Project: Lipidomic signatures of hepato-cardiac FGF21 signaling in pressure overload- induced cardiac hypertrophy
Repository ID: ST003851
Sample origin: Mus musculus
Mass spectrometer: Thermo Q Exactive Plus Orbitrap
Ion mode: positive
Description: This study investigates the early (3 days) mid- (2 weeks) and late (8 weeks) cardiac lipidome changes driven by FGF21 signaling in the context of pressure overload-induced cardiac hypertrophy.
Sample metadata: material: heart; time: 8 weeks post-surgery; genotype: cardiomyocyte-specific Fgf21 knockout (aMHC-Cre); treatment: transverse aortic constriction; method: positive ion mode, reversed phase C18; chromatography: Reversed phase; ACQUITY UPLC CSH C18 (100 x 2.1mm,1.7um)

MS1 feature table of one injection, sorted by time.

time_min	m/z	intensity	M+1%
13.44	664.6249	5.9e5	-
13.47	642.6307	8.1e5	-
13.56	722.5285	7.0e5	-
13.56	233.1287	5.2e5	-
13.56	158.1371	4.9e5	-
13.60	159.1130	5.7e5	-
13.71	160.0971	6.1e5	-
13.71	211.1556	6.0e5	-
13.74	170.1371	6.6e5	-
13.74	163.1080	5.3e5	-
13.81	340.3940	6.1e5	-
13.90	224.1870	6.6e5	-
13.90	256.1657	6.2e5	-
13.93	310.2240	6.6e5	-
13.93	185.2014	5.8e5	-
13.96	221.2015	5.4e5	-
14.02	269.1762	6.7e5	-
14.05	310.2126	5.6e5	-
14.05	183.1574	5.5e5	-
14.08	666.6409	8.2e5	-
14.08	242.1500	6.3e5	-
14.08	265.1659	5.9e5	-
14.08	285.2174	5.7e5	-
14.08	284.1970	5.5e5	-
14.11	178.0865	6.3e5	-
14.11	256.1910	5.6e5	-
14.11	305.2450	5.3e5	-
14.14	155.1545	6.1e5	-
14.14	699.2568	5.7e5	-
14.14	340.3939	5.7e5	-
14.20	193.1612	6.0e5	-
14.20	307.2129	5.5e5	-
14.23	268.2383	6.0e5	-
14.26	202.1804	6.3e5	-
14.26	228.1345	6.1e5	-
14.26	749.5463	5.6e5	-
14.26	252.1788	5.4e5	-
14.29	187.1233	6.4e5	-
14.29	321.2537	6.1e5	-
14.29	163.1080	5.5e5	-
